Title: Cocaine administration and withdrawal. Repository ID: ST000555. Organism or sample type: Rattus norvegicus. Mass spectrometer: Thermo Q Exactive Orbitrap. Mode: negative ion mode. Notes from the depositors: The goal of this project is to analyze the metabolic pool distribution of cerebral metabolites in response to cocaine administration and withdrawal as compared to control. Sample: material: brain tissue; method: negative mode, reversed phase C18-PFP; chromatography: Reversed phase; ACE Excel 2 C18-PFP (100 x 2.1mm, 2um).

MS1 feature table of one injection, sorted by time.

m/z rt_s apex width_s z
812.4 350 9.4e3 8 -
963.9 350 8.9e3 6 -
816.8 350 8.9e3 6 -
992.9 350 8.6e3 8 -
397.5 350 8.5e3 7 -
841.8 350 7.9e3 3 -
987.8 350 7.8e3 6 1
983.5 350 7.8e3 7 -
487.5 350 6.8e3 6 -
905.9 350 1.3e4 3 -
812.7 350 9.7e3 4 -
640.1 350 9.3e3 5 -
774.7 350 9.1e3 6 1
961.1 350 8.2e3 2 -
451.5 350 6.3e3 10 -
917.2 351 2.7e4 13 -
745.1 351 2.5e4 4 1
433.4 351 1.4e4 8 -
879.9 351 1.1e4 9 -
667.1 351 1.1e4 9 -
796.6 351 9.7e3 5 -
748.4 351 9.4e3 4 -
265.2 351 7.5e3 4 -
951.2 351 6.7e3 10 -
639.6 351 6.7e3 5 -
604.6 351 6.1e3 3 -
467.5 351 5.7e3 8 -
946.5 351 5.4e3 3 -
870.4 351 2.4e4 5 -
358.0 351 1.2e4 3 -
954.4 351 1.1e4 3 -
980.7 351 1.1e4 3 -
805.7 351 9.8e3 8 -
768.7 351 9.5e3 4 -
943.8 351 8.9e3 5 -
998.8 351 8.6e3 5 -
933.3 351 8.2e3 5 -
712.6 351 7.1e3 9 -
348.4 351 6.8e3 4 -
703.1 351 5.8e3 3 -
